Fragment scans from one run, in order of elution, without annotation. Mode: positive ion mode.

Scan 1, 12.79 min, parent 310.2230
95.0888 <825>, 111.1247 <652>, 139.0833 <999>, 145.1072 <543>,
148.0860 <760>, 165.0868 <391>, 182.1021 <543>, 186.1206 <716>,
197.1201 <999>, 210.1372 <391>, 211.1170 <391>, 211.1848 <652>,
214.1615 <739>, 218.1851 <391>, 219.8904 <521>, 238.1606 <456>,
239.1782 <500>, 251.1817 <391>, 253.1874 <391>, 254.1098 <716>,
266.1100 <586>, 266.1912 <456>, 280.2063 <456>, 281.1992 <391>,
308.2402 <413>

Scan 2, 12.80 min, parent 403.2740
83.0869 <300>, 111.1247 <320>, 147.1173 <250>, 161.0438 <200>,
163.0631 <320>, 175.0592 <440>, 189.0676 <389>, 191.0840 <250>,
203.0626 <200>, 203.0820 <230>, 217.1055 <689>, 219.1189 <200>,
223.1342 <240>, 227.1930 <300>, 231.1229 <629>, 237.1251 <260>,
243.1380 <330>, 255.1925 <210>, 257.0234 <220>, 264.2083 <999>,
287.1822 <410>, 301.1920 <220>, 305.2075 <210>, 307.1182 <250>,
316.2172 <220>, 331.2024 <210>, 354.3411 <290>, 363.2679 <999>

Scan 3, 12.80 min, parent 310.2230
87.0443 <333>, 97.1095 <365>, 109.0285 <460>, 113.0823 <381>,
132.0491 <349>, 135.0435 <571>, 170.0888 <856>, 172.1096 <333>,
177.1438 <333>, 184.1249 <761>, 185.1191 <999>, 198.1343 <349>,
209.1230 <428>, 212.1518 <428>, 214.0728 <428>, 224.1216 <317>,
228.9971 <333>, 238.1643 <317>, 253.1706 <381>, 254.0985 <349>,
254.2020 <317>, 257.0208 <381>, 260.0655 <444>, 266.1019 <476>,
269.1468 <317>, 270.2691 <317>, 280.1216 <745>, 281.2135 <317>

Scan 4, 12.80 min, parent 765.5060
101.0588 <7>, 239.1521 <6>, 283.2642 <10>, 398.2587 <6>,
455.3316 <6>, 457.3304 <6>, 493.7486 <6>, 497.1398 <6>,
510.2785 <6>, 549.3121 <6>, 551.4944 <8>, 570.4184 <6>,
583.0661 <6>, 583.4543 <6>, 611.3881 <8>, 620.4201 <7>,
630.3708 <8>, 666.4843 <7>, 672.0485 <9>, 681.9405 <6>,
687.1549 <7>, 707.4006 <8>, 708.4548 <13>, 725.4300 <6>,
730.9713 <8>, 731.4611 <7>, 731.9794 <8>, 765.5161 <999>

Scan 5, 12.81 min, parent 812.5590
216.1754 <17>, 220.9520 <6>, 341.2521 <5>, 390.2396 <5>,
417.3209 <6>, 423.2391 <7>, 436.2561 <7>, 449.9912 <17>,
454.3004 <6>, 454.9836 <7>, 467.0612 <7>, 517.2137 <8>,
563.3770 <5>, 571.2709 <7>, 633.2018 <17>, 650.8350 <6>,
680.8868 <7>, 717.0565 <11>, 718.5103 <10>, 724.4243 <8>,
730.4659 <6>, 730.6846 <7>, 741.5230 <10>, 764.8398 <6>,
766.6465 <9>, 772.4412 <7>, 785.5175 <10>, 812.5622 <999>

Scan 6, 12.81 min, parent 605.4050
59.0503 <318>, 75.0474 <680>, 95.0870 <304>, 197.1975 <405>,
215.1496 <999>, 285.0700 <333>, 291.1920 <289>, 299.0491 <478>,
322.3064 <362>, 354.8103 <289>, 361.2257 <275>, 363.2544 <304>,
376.2268 <405>, 407.1040 <376>, 419.2385 <289>, 421.7013 <622>,
423.2045 <333>, 432.3185 <550>, 438.2474 <561>, 448.3152 <289>,
475.3355 <289>, 514.1813 <347>, 547.4107 <362>, 558.3150 <347>,
565.3513 <362>, 566.0303 <478>, 587.4691 <593>, 588.3639 <304>

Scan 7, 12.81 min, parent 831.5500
221.0909 <91>, 251.1819 <70>, 256.9549 <30>, 281.0540 <65>,
295.0997 <28>, 295.1154 <45>, 301.1546 <28>, 355.0636 <89>,
355.0806 <256>, 356.0693 <28>, 356.0907 <48>, 372.1483 <30>,
413.2682 <63>, 435.5244 <41>, 441.3196 <28>, 454.1260 <30>,
502.3789 <28>, 503.0959 <30>, 533.0772 <30>, 563.0715 <41>,
567.4675 <28>, 575.0092 <67>, 577.1014 <30>, 578.1322 <33>,
607.3957 <33>, 624.4420 <34>, 803.4971 <34>, 831.5580 <999>

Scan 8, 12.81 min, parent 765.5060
117.0904 <8>, 125.0996 <12>, 191.1328 <11>, 283.1910 <18>,
331.2000 <8>, 399.1327 <11>, 403.1109 <16>, 495.4004 <9>,
569.4795 <10>, 573.9606 <10>, 576.8498 <18>, 598.3223 <9>,
609.8758 <8>, 642.3274 <30>, 660.4323 <8>, 676.1323 <9>,
702.1382 <9>, 702.6095 <17>, 707.2588 <16>, 708.9819 <14>,
724.9241 <15>, 731.9738 <8>, 743.8216 <10>, 750.9536 <8>,
752.8742 <9>, 752.9726 <10>, 754.6373 <17>, 765.5126 <999>

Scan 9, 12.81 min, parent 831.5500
101.0588 <21>, 221.0752 <27>, 233.1060 <24>, 267.0029 <22>,
281.0551 <99>, 295.1131 <30>, 338.3102 <38>, 341.3426 <32>,
355.0763 <138>, 356.0798 <43>, 369.1075 <22>, 401.0056 <22>,
407.2528 <23>, 413.2566 <28>, 429.0886 <53>, 503.1060 <57>,
504.1172 <22>, 660.4797 <22>, 665.6741 <22>, 672.4534 <23>,
714.9567 <31>, 749.4255 <37>, 755.4430 <30>, 763.5042 <22>,
786.5292 <22>, 793.5613 <22>, 814.6559 <22>, 831.5603 <999>

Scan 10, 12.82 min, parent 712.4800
81.0749 <117>, 116.0840 <100>, 120.9595 <88>, 120.9672 <267>,
131.1131 <130>, 164.0070 <638>, 164.0178 <145>, 172.1148 <137>,
175.1285 <67>, 176.1214 <162>, 185.1010 <80>, 245.2207 <65>,
257.1794 <90>, 544.2935 <72>, 549.4776 <341>, 549.5042 <120>,
550.4991 <160>, 560.3797 <85>, 571.4637 <404>, 571.4893 <273>,
572.4772 <340>, 593.3824 <75>, 654.4065 <67>, 669.4270 <207>,
669.4532 <999>, 670.4487 <358>, 688.4737 <95>, 694.4132 <97>

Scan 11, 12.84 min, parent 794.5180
89.0623 <982>, 117.0931 <516>, 175.0003 <333>, 233.0454 <333>,
284.1799 <616>, 289.1446 <566>, 299.9671 <333>, 341.2976 <816>,
391.1671 <366>, 393.3160 <999>, 419.2237 <383>, 446.6826 <333>,
513.2773 <366>, 537.4788 <600>, 556.3768 <466>, 573.5215 <333>,
604.1396 <416>, 620.9257 <400>, 665.4423 <749>, 676.3808 <466>,
683.3536 <333>, 713.0094 <316>, 753.2379 <650>, 788.5369 <350>

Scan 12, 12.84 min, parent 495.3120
89.0607 <300>, 121.0257 <399>, 131.0464 <316>, 133.0834 <300>,
177.1184 <316>, 206.1382 <999>, 283.1674 <300>, 311.2088 <865>,
327.1525 <300>, 379.2656 <300>, 393.2612 <483>, 404.9163 <316>,
410.4020 <599>, 436.4351 <333>, 439.2726 <633>, 448.2558 <366>,
454.2568 <350>, 455.2834 <350>, 455.3017 <333>, 455.3506 <682>,
478.4076 <433>, 486.1246 <333>

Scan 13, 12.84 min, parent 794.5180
100.1129 <288>, 169.1210 <303>, 186.1246 <439>, 207.0640 <273>,
349.2691 <273>, 360.8940 <273>, 377.3462 <409>, 423.2255 <288>,
436.4621 <363>, 444.0253 <273>, 461.1389 <273>, 551.5065 <379>,
563.4952 <363>, 578.4063 <878>, 590.1053 <273>, 607.8694 <288>,
621.9376 <787>, 636.1417 <303>, 659.8351 <379>, 664.4326 <273>,
665.4330 <333>, 684.8766 <999>, 721.4567 <500>, 750.1880 <954>,
767.4393 <273>, 774.8196 <318>

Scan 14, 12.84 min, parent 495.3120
89.0601 <44>, 113.0964 <44>, 133.0886 <65>, 156.0533 <46>,
173.0855 <51>, 177.1067 <141>, 191.1742 <56>, 215.0560 <56>,
231.0559 <51>, 265.1574 <44>, 281.1409 <49>, 283.1766 <42>,
283.1863 <121>, 309.1340 <42>, 356.4044 <46>, 383.1466 <58>,
393.2516 <44>, 397.2650 <49>, 422.2958 <46>, 425.2299 <42>,
435.7833 <49>, 439.2599 <53>, 440.2695 <49>, 448.7283 <42>,
449.3195 <69>, 451.1065 <42>, 454.4213 <60>, 495.3192 <999>

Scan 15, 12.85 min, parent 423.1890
89.0446 <234>, 119.0854 <271>, 133.0852 <278>, 133.0915 <203>,
139.0065 <247>, 174.0940 <247>, 198.9929 <259>, 205.2094 <345>,
214.0799 <296>, 225.0665 <222>, 238.7810 <222>, 255.0877 <395>,
262.0790 <259>, 281.1504 <296>, 283.1863 <296>, 327.1486 <247>,
341.2409 <345>, 347.1260 <234>, 376.3783 <222>, 381.3192 <222>,
382.3251 <444>, 383.2956 <999>, 383.3412 <247>, 405.1956 <247>,
406.4117 <444>, 407.2908 <296>

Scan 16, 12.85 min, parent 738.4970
120.9659 <63>, 152.0492 <24>, 164.0085 <59>, 164.0169 <47>,
210.1406 <24>, 392.8211 <52>, 417.2135 <29>, 493.3296 <53>,
558.5134 <108>, 575.4740 <23>, 575.4957 <52>, 575.5122 <104>,
576.5076 <36>, 597.4690 <73>, 597.4947 <229>, 598.4761 <55>,
598.5005 <93>, 601.5999 <27>, 616.5089 <32>, 620.4574 <38>,
627.4711 <41>, 652.3629 <32>, 669.4620 <29>, 692.4601 <52>,
695.4675 <170>, 696.4658 <105>, 724.5212 <28>, 738.4941 <999>

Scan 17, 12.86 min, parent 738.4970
95.0883 <69>, 120.9653 <62>, 120.9705 <106>, 125.0631 <103>,
132.0508 <93>, 164.0080 <797>, 207.0659 <62>, 297.1054 <103>,
303.1255 <93>, 376.2244 <155>, 377.1184 <79>, 440.2328 <103>,
456.2483 <69>, 467.1123 <158>, 468.3829 <72>, 576.4903 <65>,
597.4846 <675>, 598.4863 <320>, 621.4434 <65>, 629.6138 <79>,
676.4776 <158>, 695.4641 <999>, 696.4589 <220>, 701.4741 <65>,
703.4660 <72>, 721.5471 <117>, 729.4229 <103>, 736.2482 <76>

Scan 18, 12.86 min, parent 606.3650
89.0586 <999>, 89.0650 <213>, 102.0661 <202>, 113.1323 <168>,
133.0874 <817>, 168.1087 <160>, 191.1484 <210>, 221.0884 <362>,
227.1701 <168>, 252.1592 <202>, 283.9863 <177>, 309.2011 <151>,
310.1306 <202>, 366.2790 <210>, 406.2556 <219>, 419.7309 <160>,
423.2045 <151>, 423.2173 <160>, 506.2948 <177>, 517.2944 <168>,
539.3932 <168>, 552.3774 <160>, 565.3133 <168>, 588.4234 <151>

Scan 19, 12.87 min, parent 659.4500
59.0454 <318>, 133.0845 <606>, 138.0913 <363>, 175.1320 <999>,
186.1180 <621>, 186.1395 <848>, 216.9296 <363>, 221.1353 <333>,
281.1720 <378>, 327.2501 <318>, 334.2858 <394>, 372.2577 <424>,
409.1523 <303>, 413.7598 <333>, 423.2173 <348>, 429.2677 <378>,
491.2519 <484>, 523.5356 <439>, 545.3896 <772>, 563.3582 <409>,
577.9554 <606>, 618.3156 <318>, 619.3694 <500>, 619.4200 <333>,
636.8851 <515>, 637.4533 <318>, 642.4865 <378>

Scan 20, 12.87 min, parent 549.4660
67.0561 <999>, 83.0908 <512>, 97.1004 <256>, 109.1052 <500>,
109.1118 <397>, 129.0751 <551>, 137.1317 <269>, 140.0654 <269>,
149.1263 <269>, 167.1424 <320>, 177.1122 <576>, 193.1547 <256>,
219.2152 <320>, 221.1938 <307>, 237.2215 <397>, 238.2184 <474>,
240.2449 <269>, 266.2847 <269>, 306.2270 <307>, 347.1748 <512>,
350.9518 <282>, 367.1825 <333>, 374.1879 <307>, 410.3816 <320>,
489.3887 <307>, 508.3646 <320>, 513.4161 <307>, 532.2845 <474>

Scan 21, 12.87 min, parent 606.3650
113.0612 <73>, 133.0855 <149>, 151.1154 <87>, 177.1092 <95>,
185.1914 <73>, 235.1266 <146>, 243.0708 <73>, 302.1296 <73>,
348.1973 <73>, 352.2482 <73>, 390.2753 <73>, 407.1800 <91>,
458.7550 <87>, 475.2858 <87>, 481.2418 <73>, 516.4108 <160>,
518.3956 <84>, 535.3045 <77>, 546.9941 <73>, 548.1857 <77>,
549.3876 <124>, 570.8540 <91>, 572.4999 <142>, 576.8752 <106>,
577.3900 <77>, 588.4869 <189>, 606.3701 <999>

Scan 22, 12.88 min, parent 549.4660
81.0697 <999>, 89.0570 <438>, 97.1016 <456>, 102.0647 <386>,
102.0702 <491>, 109.1036 <526>, 109.1099 <596>, 127.1166 <649>,
133.0810 <456>, 133.0965 <806>, 137.1399 <999>, 138.1344 <578>,
149.1310 <421>, 151.1444 <578>, 160.9089 <754>, 164.0759 <631>,
183.1397 <561>, 227.0093 <894>, 237.1246 <719>, 267.1066 <438>,
280.2553 <508>, 298.8923 <473>, 380.7636 <631>, 423.2129 <631>,
461.3284 <491>, 493.3604 <403>, 505.1859 <403>, 509.1880 <438>

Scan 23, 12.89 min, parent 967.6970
186.1230 <18>, 280.1965 <56>, 370.2892 <19>, 549.4861 <18>,
598.8826 <19>, 608.6248 <17>, 663.4442 <25>, 701.4975 <17>,
720.8869 <31>, 764.4595 <19>, 768.1381 <24>, 824.7501 <24>,
827.5690 <19>, 872.5716 <21>, 879.2444 <19>, 923.6025 <36>,
949.3485 <31>, 950.2709 <18>, 957.6446 <25>, 967.6866 <999>

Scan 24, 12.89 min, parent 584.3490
89.0595 <403>, 89.0652 <999>, 133.0842 <653>, 175.0003 <278>,
208.1788 <333>, 219.1237 <278>, 229.9216 <333>, 248.1632 <292>,
259.1370 <278>, 317.1525 <361>, 329.2257 <319>, 330.2121 <444>,
333.2261 <292>, 359.1712 <611>, 367.2368 <569>, 385.2203 <639>,
462.8658 <278>, 473.1097 <278>, 473.1580 <500>, 487.1013 <278>,
499.1999 <389>, 501.2755 <319>, 502.9561 <347>, 538.3634 <319>,
540.3716 <347>, 544.3809 <361>, 550.4906 <375>, 554.3732 <319>

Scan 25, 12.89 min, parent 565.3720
114.0698 <282>, 123.1173 <225>, 133.0856 <327>, 144.0729 <237>,
159.1122 <214>, 205.0048 <282>, 253.1820 <259>, 289.1654 <237>,
327.3437 <575>, 365.7396 <642>, 404.0359 <237>, 422.2432 <225>,
423.2291 <473>, 425.3959 <429>, 428.2491 <237>, 441.7947 <237>,
441.8075 <248>, 442.8131 <999>, 471.0968 <394>, 472.3337 <271>,
476.2200 <248>, 481.1623 <530>, 485.3146 <271>, 509.3328 <225>,
525.2050 <237>, 525.3050 <237>, 547.4212 <225>, 565.3784 <530>

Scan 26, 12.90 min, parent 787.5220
97.1000 <41>, 195.1471 <19>, 222.1179 <18>, 227.0764 <19>,
249.1742 <22>, 261.1631 <23>, 267.8711 <16>, 299.2205 <20>,
301.1321 <19>, 305.2407 <17>, 316.2831 <17>, 316.3039 <16>,
348.1835 <27>, 377.2893 <16>, 423.2254 <37>, 423.4806 <20>,
504.2802 <17>, 533.3787 <20>, 548.0386 <17>, 597.3392 <21>,
658.5284 <20>, 710.1302 <20>, 716.8565 <28>, 742.4459 <33>,
747.3898 <16>, 751.4387 <32>, 779.0320 <17>, 787.5232 <999>

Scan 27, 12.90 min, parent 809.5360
293.2315 <17>, 343.1173 <15>, 358.2109 <33>, 407.2926 <15>,
491.3941 <24>, 496.2257 <42>, 517.2445 <17>, 532.2957 <39>,
554.3542 <19>, 598.4014 <15>, 611.2843 <17>, 656.4543 <15>,
736.5331 <26>, 747.3047 <37>, 764.6525 <18>, 766.7001 <18>,
772.7910 <17>, 775.4889 <17>, 787.5275 <20>, 792.5396 <40>,
809.5367 <999>

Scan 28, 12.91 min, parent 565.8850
106.0248 <266>, 144.0730 <333>, 229.0701 <289>, 250.1634 <522>,
257.0235 <278>, 266.0700 <289>, 273.1026 <377>, 284.2621 <300>,
333.1838 <255>, 391.2781 <544>, 394.3153 <233>, 413.2199 <233>,
423.2293 <355>, 424.2320 <477>, 425.1979 <389>, 442.7924 <411>,
442.8142 <611>, 468.3890 <999>, 498.7378 <266>, 499.3667 <233>,
502.3752 <533>, 505.1941 <377>, 513.4254 <311>, 530.4235 <311>,
532.3514 <255>, 535.3580 <255>

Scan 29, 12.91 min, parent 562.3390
117.0963 <621>, 121.1073 <500>, 133.0845 <863>, 177.1022 <772>,
217.0761 <636>, 241.0446 <288>, 265.1335 <712>, 271.1678 <318>,
273.2671 <333>, 281.0531 <394>, 285.1091 <318>, 330.1596 <378>,
337.2030 <348>, 349.2483 <712>, 405.2830 <288>, 409.7762 <530>,
440.1721 <318>, 464.3196 <288>, 517.4122 <303>, 522.3586 <409>,
523.2351 <303>, 527.3802 <378>, 531.3098 <303>, 532.3696 <424>,
535.3295 <288>, 545.2642 <288>, 545.2787 <303>, 562.3380 <999>

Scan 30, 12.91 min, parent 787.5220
87.0443 <13>, 90.0682 <13>, 117.0954 <19>, 142.0564 <13>,
239.1119 <15>, 368.2682 <16>, 385.1796 <12>, 409.3562 <17>,
415.3064 <11>, 463.3241 <20>, 465.8871 <14>, 501.3435 <13>,
510.2107 <14>, 527.3293 <19>, 528.4158 <14>, 538.7529 <12>,
559.4105 <14>, 577.5151 <12>, 620.5354 <12>, 668.4196 <15>,
704.9649 <12>, 720.4388 <15>, 742.5093 <12>, 750.0809 <13>,
752.2798 <17>, 765.0947 <19>, 771.5180 <15>, 787.5289 <999>

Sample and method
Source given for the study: cover crops
Study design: Root exudates of about 19 cover crop species were profiled by untapped LC-MS/MS in data-dependent acquisition mode. Each species has about three replicates, alongside pooled QC and blank samples. The design supports comparing exudate profiles between species.
Preparation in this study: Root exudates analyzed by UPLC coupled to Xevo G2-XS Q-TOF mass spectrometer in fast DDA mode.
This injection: material: root exudate
Data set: CoverCrop RootExudates LCMS/MS DDA
